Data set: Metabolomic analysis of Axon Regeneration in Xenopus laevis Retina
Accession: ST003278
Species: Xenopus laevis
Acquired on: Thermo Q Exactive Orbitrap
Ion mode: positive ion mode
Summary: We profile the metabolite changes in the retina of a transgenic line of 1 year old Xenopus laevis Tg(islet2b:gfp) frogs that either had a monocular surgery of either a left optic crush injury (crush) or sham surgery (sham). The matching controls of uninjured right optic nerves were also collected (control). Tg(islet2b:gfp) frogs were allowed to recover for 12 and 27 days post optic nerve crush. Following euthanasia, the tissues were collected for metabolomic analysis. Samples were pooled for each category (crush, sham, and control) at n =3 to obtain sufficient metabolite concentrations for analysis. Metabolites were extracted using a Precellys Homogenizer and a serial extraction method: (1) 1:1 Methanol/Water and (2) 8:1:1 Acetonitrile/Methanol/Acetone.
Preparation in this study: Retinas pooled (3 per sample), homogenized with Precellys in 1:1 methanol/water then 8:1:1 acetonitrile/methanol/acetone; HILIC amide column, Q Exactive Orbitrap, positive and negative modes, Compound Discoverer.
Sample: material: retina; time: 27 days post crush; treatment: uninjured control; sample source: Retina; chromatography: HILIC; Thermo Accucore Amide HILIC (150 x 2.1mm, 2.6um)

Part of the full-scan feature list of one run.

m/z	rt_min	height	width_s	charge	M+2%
196.206	2.42	1.5e6	3	-	-
338.260	2.42	1.5e6	3	-	-
239.149	2.42	1.5e6	3	-	-
206.083	2.42	1.5e6	3	-	-
368.352	2.42	1.5e6	5	-	-
100.112	2.42	1.5e6	3	-	-
374.341	2.42	1.5e6	3	1	-
444.331	2.42	1.5e6	3	1	-
331.209	2.42	1.4e6	3	-	-
146.019	2.42	1.4e6	3	-	-
111.092	2.42	1.4e6	3	-	-
587.274	2.42	1.4e6	3	-	-
121.975	2.42	1.4e6	4	-	-
285.290	2.42	1.4e6	3	-	-
220.090	2.42	1.3e6	3	-	-
437.235	2.42	1.3e6	3	1	-
537.339	2.42	1.3e6	3	1	-
497.235	2.42	1.3e6	3	-	-
195.149	2.42	1.3e6	3	-	-
244.190	2.42	1.3e6	3	-	-
340.321	2.42	1.3e6	4	-	-
608.384	2.42	1.3e6	3	1	-
233.078	2.42	1.3e6	4	-	-
449.287	2.42	1.3e6	3	1	-
685.391	2.42	1.2e6	3	1	-
114.111	2.42	1.2e6	3	-	-
478.292	2.42	1.2e6	3	-	-
182.190	2.42	1.2e6	3	-	-
190.086	2.42	1.2e6	3	-	-
675.326	2.42	1.2e6	3	-	-
541.261	2.42	1.2e6	3	-	-
509.287	2.42	1.2e6	3	-	-
696.437	2.42	1.2e6	3	1	-
652.411	2.42	1.2e6	3	-	-
302.284	2.42	1.2e6	3	-	-
308.243	2.42	1.2e6	3	-	-
188.164	2.42	1.1e6	3	-	-
174.149	2.42	1.1e6	3	-	-
387.087	2.42	1.1e6	3	-	-
330.315	2.42	1.1e6	3	-	-
285.328	2.42	1.1e6	3	-	-
158.154	2.42	1.1e6	3	-	-
114.128	2.42	1.1e6	3	-	-
258.279	2.42	1.1e6	3	-	-
148.097	2.42	1.0e6	4	-	-
481.261	2.42	1.0e6	3	-	-
421.317	2.42	1.0e6	3	-	-
393.285	2.42	1.0e6	3	-	-
193.181	2.42	1.0e6	5	-	-
119.086	2.42	1.0e6	3	-	-
543.248	2.42	9.9e5	3	-	-
313.198	2.42	9.9e5	3	-	-
405.053	2.42	9.8e5	3	-	-
129.139	2.42	9.8e5	3	-	-
571.300	2.42	9.5e5	3	-	-
372.259	2.42	9.4e5	3	-	-
460.268	2.42	9.2e5	4	-	-
483.165	2.42	9.2e5	3	-	-
483.248	2.42	9.1e5	3	-	-
150.128	2.42	9.1e5	3	-	-
359.222	2.42	9.1e5	5	-	-
299.306	2.42	8.8e5	3	-	-
81.988	2.42	8.8e5	7	-	-
527.274	2.42	8.8e5	3	1	27
268.211	2.42	8.7e5	3	-	-
172.169	2.42	8.7e5	4	-	-
312.362	2.42	8.6e5	3	-	-
581.365	2.42	8.6e5	3	1	-
495.090	2.42	8.4e5	3	-	-
173.107	2.42	8.4e5	5	-	-
336.237	2.42	8.3e5	3	-	-
342.101	2.42	8.1e5	3	-	-
482.404	2.42	8.1e5	3	-	-
108.081	2.42	7.9e5	4	-	-
719.352	2.42	7.9e5	3	1	25
438.378	2.42	7.9e5	3	-	-
101.108	2.42	7.8e5	6	-	-
742.449	2.42	7.7e5	3	1	-
752.515	2.42	7.4e5	3	1	-
166.072	2.42	7.3e5	4	-	-
71.082	2.42	7.2e5	3	-	-
277.077	2.42	7.1e5	3	-	-
763.379	2.42	7.1e5	5	-	-
139.050	2.42	7.0e5	7	-	-
328.320	2.42	7.0e5	3	-	-
400.305	2.42	7.0e5	3	-	-
615.326	2.42	6.9e5	3	-	-
472.363	2.42	6.9e5	3	-	-
228.232	2.42	6.8e5	3	-	-
585.288	2.42	6.7e5	3	-	-
526.431	2.42	6.7e5	3	-	-
179.064	2.42	6.4e5	4	-	-
94.066	2.42	6.4e5	5	-	-
786.476	2.42	6.4e5	3	-	-
202.180	2.42	6.4e5	3	-	-
155.118	2.42	6.4e5	4	-	-
255.156	2.42	6.3e5	7	-	-
625.391	2.42	6.3e5	3	-	-
468.389	2.42	6.2e5	3	-	-
570.457	2.42	6.1e5	3	-	-
97.076	2.42	6.1e5	3	-	-
659.352	2.42	6.1e5	3	-	-
589.271	2.42	6.1e5	4	-	-
465.260	2.42	6.1e5	3	-	-
272.294	2.42	6.0e5	3	-	-
340.393	2.42	5.9e5	3	-	-
629.314	2.42	5.9e5	3	-	-
480.289	2.42	5.8e5	4	-	-
276.268	2.42	5.8e5	4	-	-
429.372	2.42	5.7e5	3	-	-
729.418	2.42	5.6e5	5	-	-
394.352	2.42	5.6e5	4	-	-
443.334	2.42	5.6e5	4	-	-
342.263	2.42	5.6e5	3	-	-
340.357	2.42	5.6e5	5	-	-
459.328	2.42	5.4e5	3	-	-
252.144	2.42	5.4e5	3	-	-
410.347	2.42	5.3e5	4	-	-
516.389	2.42	5.3e5	3	-	-
114.066	2.42	5.2e5	3	-	-
82.053	2.42	5.2e5	7	-	-
449.348	2.42	5.2e5	3	-	-
614.483	2.42	5.1e5	3	-	-
334.287	2.42	5.0e5	3	-	-
272.258	2.42	5.0e5	3	-	-
240.967	2.42	4.9e5	5	-	-
340.257	2.42	4.9e5	3	-	-
473.344	2.42	4.9e5	5	-	-
479.095	2.42	4.8e5	3	-	-
222.170	2.42	4.8e5	3	-	-
434.266	2.42	4.8e5	3	-	-
214.216	2.42	4.7e5	4	-	-
454.373	2.42	4.6e5	3	-	-
115.123	2.42	4.6e5	3	-	-
117.102	2.42	4.6e5	5	-	-
600.467	2.42	4.6e5	3	-	-
283.175	2.42	4.5e5	3	-	-
391.193	2.42	4.5e5	3	-	-
416.285	2.42	4.5e5	3	-	-
250.201	2.42	4.5e5	3	-	-
525.288	2.42	4.4e5	3	-	-
669.418	2.42	4.4e5	4	-	-
462.297	2.42	4.3e5	6	-	-
545.245	2.42	4.3e5	3	-	-
673.340	2.42	4.3e5	6	-	-
380.336	2.42	4.2e5	6	-	-
415.302	2.42	4.2e5	6	-	-
557.179	2.42	4.1e5	3	-	-
336.274	2.42	4.1e5	3	-	-
376.357	2.42	4.1e5	3	-	-
462.241	2.42	4.1e5	6	-	-
512.415	2.42	4.0e5	3	-	-
91.054	2.42	4.0e5	5	-	-
484.384	2.42	4.0e5	7	-	-
460.311	2.42	4.0e5	7	-	-
740.462	2.42	4.0e5	3	-	-
498.400	2.42	3.9e5	3	-	-
487.360	2.42	3.9e5	3	-	-
452.321	2.42	3.9e5	4	-	-
429.318	2.42	3.9e5	4	-	-
200.237	2.42	3.8e5	5	-	-
556.441	2.42	3.7e5	3	-	-
796.541	2.42	3.7e5	3	-	-
389.250	2.42	3.7e5	4	-	-
503.333	2.42	3.7e5	3	-	-
506.324	2.42	3.6e5	3	-	-
424.363	2.42	3.6e5	3	-	-
569.314	2.42	3.6e5	3	-	-
542.425	2.42	3.6e5	5	-	-
212.201	2.42	3.6e5	3	-	-
394.323	2.42	3.5e5	4	-	-
362.305	2.42	3.4e5	3	-	-
440.357	2.42	3.4e5	4	-	-
401.287	2.42	3.3e5	5	-	-
599.389	2.42	3.2e5	7	-	-
560.415	2.42	3.1e5	4	-	-
613.339	2.42	3.0e5	5	-	-
428.336	2.42	3.0e5	4	-	-
703.379	2.42	2.9e5	4	-	-
717.366	2.42	2.9e5	5	-	-
173.078	2.44	1.2e6	5	-	-
251.185	2.44	1.1e6	3	-	-
146.980	2.44	1.1e6	3	-	-
362.247	2.44	8.0e5	3	1	-
193.133	2.44	5.8e5	5	-	-
296.243	2.44	5.5e5	4	-	-
280.299	2.44	5.0e5	6	-	-
165.138	2.44	5.0e5	5	-	-
159.113	2.44	4.7e5	5	-	-
405.260	2.44	4.6e5	7	-	-
511.085	2.44	4.1e5	7	-	-
210.133	2.44	3.8e5	3	-	-
474.291	2.44	2.1e5	8	-	-
780.457	2.44	2.0e5	6	-	-
284.322	2.49	6.0e5	5	-	-
87.092	2.49	5.7e5	4	-	-
121.016	2.49	3.6e5	5	-	-
119.085	2.49	3.0e5	5	-	-
284.324	2.49	2.9e5	5	-	-
789.340	2.49	2.3e5	5	-	-
354.408	2.49	2.2e5	8	-	-
789.354	2.52	2.7e5	4	-	-
300.325	2.65	2.0e6	4	1	-
113.107	2.65	1.9e6	4	1	-
346.309	2.65	1.7e6	4	1	-
318.291	2.65	1.7e6	4	1	26
83.061	2.65	1.5e6	4	-	-
352.181	2.65	1.5e6	4	1	-
324.150	2.65	1.3e6	4	1	-
167.154	2.65	1.2e6	4	1	-
205.079	2.65	1.2e6	4	1	-
233.201	2.65	1.1e6	6	1	-
282.315	2.65	1.1e6	4	1	-
182.103	2.65	1.0e6	4	1	-
217.104	2.65	9.3e5	4	-	-
326.377	2.65	9.2e5	4	1	-
368.424	2.65	9.1e5	4	1	-
272.258	2.65	8.6e5	4	-	-
125.107	2.65	8.6e5	6	-	-
88.112	2.65	7.1e5	4	-	-
298.346	2.65	6.6e5	4	1	-
141.138	2.65	6.6e5	4	-	-
261.130	2.65	6.1e5	4	1	-
318.278	2.65	6.1e5	4	1	-
228.268	2.65	5.8e5	4	-	-
314.304	2.65	5.4e5	4	-	-
118.123	2.65	5.4e5	4	-	-
273.167	2.65	5.1e5	4	-	-
312.361	2.65	5.0e5	4	-	-
336.236	2.65	5.0e5	4	-	-
118.086	2.65	4.8e5	4	-	-
132.102	2.65	4.6e5	4	-	-
180.059	2.65	4.6e5	4	-	-
240.180	2.65	4.6e5	4	-	-
277.113	2.65	4.5e5	6	-	-
348.325	2.65	4.5e5	4	-	-
374.341	2.65	4.4e5	4	1	-
366.291	2.65	4.3e5	4	-	-
208.117	2.65	4.2e5	4	-	-
313.320	2.65	4.1e5	4	-	-
365.156	2.65	4.1e5	4	-	-
203.175	2.65	4.0e5	4	-	-
270.315	2.65	3.9e5	4	1	-
340.393	2.65	3.8e5	4	-	-
271.274	2.65	3.7e5	4	-	-
312.289	2.65	3.7e5	4	-	-
79.990	2.65	3.7e5	4	-	-
285.289	2.65	3.5e5	4	-	-
242.283	2.65	3.5e5	4	1	-
195.122	2.65	3.3e5	4	-	-
270.278	2.65	3.3e5	4	-	-
285.327	2.65	3.2e5	4	-	-
212.149	2.65	3.2e5	4	-	-
155.144	2.65	3.2e5	4	-	-
359.221	2.65	3.2e5	5	-	-
414.335	2.65	3.2e5	4	-	-
198.097	2.65	3.1e5	5	-	-
388.393	2.65	3.1e5	4	-	-
338.260	2.65	3.1e5	4	1	-
354.408	2.65	3.0e5	4	1	-
444.331	2.65	3.0e5	6	-	-
409.182	2.65	2.9e5	4	-	-
553.312	2.65	2.8e5	4	-	-
321.130	2.65	2.8e5	5	-	-
133.076	2.65	2.7e5	6	-	-
342.336	2.65	2.7e5	4	1	-
308.242	2.65	2.7e5	4	-	-
258.278	2.65	2.7e5	4	-	-
299.305	2.65	2.6e5	4	-	-
597.338	2.65	2.6e5	4	-	-
153.138	2.65	2.6e5	4	-	-
368.351	2.65	2.6e5	4	-	-
371.091	2.65	2.6e5	4	1	-
495.089	2.65	2.5e5	5	1	-
160.133	2.65	2.5e5	4	-	-
130.159	2.65	2.5e5	4	-	-
87.092	2.65	2.5e5	4	-	-
239.148	2.65	2.4e5	5	-	-
453.208	2.65	2.4e5	4	-	-
91.054	2.65	2.4e5	4	-	-
478.292	2.65	2.4e5	4	-	-
195.149	2.65	2.3e5	4	-	-
611.373	2.65	2.3e5	4	-	-
215.125	2.65	2.3e5	7	-	-
268.211	2.65	2.3e5	4	-	-
641.364	2.65	2.3e5	4	-	-
742.448	2.65	2.2e5	7	-	-
190.086	2.65	2.1e5	5	-	-
116.107	2.65	2.1e5	4	-	-
264.091	2.65	2.1e5	6	-	-
123.079	2.65	2.1e5	4	-	-
330.315	2.65	2.1e5	4	-	-
587.273	2.65	2.1e5	4	-	-
449.286	2.65	2.1e5	5	-	-
599.389	2.65	2.1e5	4	-	-
497.234	2.65	2.0e5	4	-	-
277.104	2.65	2.0e5	5	-	-
581.364	2.65	2.0e5	5	1	-
631.299	2.65	1.9e5	5	-	-
387.086	2.65	1.9e5	4	-	-
251.185	2.65	1.9e5	5	-	-
83.061	2.68	2.3e5	5	-	-
182.103	2.72	2.1e6	4	1	-
146.117	2.72	1.8e6	4	-	-
300.325	2.72	1.5e6	4	-	-
205.079	2.72	7.8e5	4	-	-
300.201	2.72	7.7e5	4	-	-
167.154	2.72	7.7e5	4	-	-
352.181	2.72	7.5e5	4	1	-
324.150	2.72	7.1e5	4	1	-
272.258	2.72	7.0e5	4	1	-
368.424	2.72	6.8e5	4	1	-
298.346	2.72	5.9e5	4	1	-
125.107	2.72	5.6e5	4	-	-
256.175	2.72	5.4e5	4	-	-
282.315	2.72	5.1e5	4	-	-
217.104	2.72	4.4e5	4	-	-
305.156	2.72	4.3e5	4	-	-
312.362	2.72	4.0e5	4	-	-
340.393	2.72	3.9e5	4	-	-
261.130	2.72	3.7e5	4	-	-
284.322	2.72	3.5e5	4	-	-
180.059	2.72	3.4e5	4	-	-
320.288	2.72	3.4e5	4	-	-
270.315	2.72	3.2e5	4	-	-
118.086	2.72	3.2e5	4	-	-
273.166	2.72	3.1e5	4	-	-
610.370	2.72	3.0e5	4	-	-
285.289	2.72	2.9e5	4	-	-
118.123	2.72	2.9e5	4	-	-
271.274	2.72	2.8e5	4	-	-
212.149	2.72	2.8e5	4	-	-
277.113	2.72	2.8e5	4	-	-
414.335	2.72	2.6e5	4	-	-
336.236	2.72	2.4e5	4	-	-
349.182	2.72	2.4e5	4	-	-
132.102	2.72	2.3e5	4	-	-
328.232	2.72	2.3e5	4	-	-
240.180	2.72	2.2e5	4	-	-
342.336	2.72	2.1e5	4	-	-
522.318	2.72	2.0e5	4	-	-
312.289	2.72	2.0e5	4	-	-
195.122	2.72	1.9e5	4	-	-
272.257	2.82	6.0e5	4	-	-
205.079	2.82	6.0e5	7	-	-
324.150	2.82	5.1e5	7	1	-
352.181	2.82	4.9e5	7	-	-
159.027	2.82	4.6e5	4	-	-
836.520	2.82	3.6e5	7	1	-
340.393	2.82	2.8e5	7	-	-
838.536	2.82	2.7e5	7	1	-
180.058	2.82	2.6e5	5	-	-
81.045	2.82	2.2e5	7	-	-
95.061	2.82	2.2e5	7	-	-
240.180	2.82	2.2e5	4	-	-
374.261	2.82	2.0e5	7	-	-
102.092	2.87	1.7e6	6	1	-
105.042	2.87	1.5e6	6	-	-
88.112	2.87	5.0e5	6	-	-
79.990	2.87	4.8e5	6	-	-
282.190	2.89	1.5e6	4	1	4
166.072	2.89	1.3e6	4	-	-
353.144	2.89	9.8e5	4	-	-
372.242	2.89	9.1e5	4	1	-
310.221	2.89	6.4e5	4	1	-
358.227	2.89	6.0e5	4	1	-
292.180	2.89	3.6e5	4	-	-
220.205	2.89	3.2e5	4	1	-
347.200	2.89	3.0e5	4	-	-
232.205	2.89	2.5e5	4	1	-
652.409	2.89	2.1e5	4	1	-
322.190	2.89	2.1e5	4	-	-
146.117	2.94	2.2e6	4	1	-
88.112	2.94	1.2e6	3	-	-
79.990	2.94	1.1e6	4	-	-
105.111	2.94	1.0e6	4	-	-
167.154	2.94	9.2e5	4	-	-
282.315	2.94	7.8e5	4	1	-
217.104	2.94	4.5e5	4	-	-
305.156	2.94	4.2e5	4	-	-
118.086	2.94	3.6e5	4	-	-
261.130	2.94	3.3e5	4	-	-
414.336	2.94	3.2e5	4	1	-
349.182	2.94	2.9e5	4	-	-
342.336	2.94	2.8e5	4	-	-
132.102	2.94	2.8e5	3	-	-
87.092	2.94	2.6e5	4	-	-
312.289	2.94	2.5e5	4	-	-
81.045	2.94	2.3e5	3	-	-
285.327	2.94	2.1e5	4	-	-
597.338	2.94	2.1e5	4	-	-
296.294	2.94	2.0e5	3	-	-
393.208	2.94	2.0e5	4	-	-
453.208	2.94	2.0e5	4	-	-
155.144	2.94	2.0e5	4	-	-
303.120	2.94	2.0e5	4	-	-
178.072	2.96	1.2e6	3	-	-
200.054	2.96	4.2e5	3	-	-
100.112	3.01	2.2e6	4	-	-
263.088	3.01	2.1e6	4	1	-
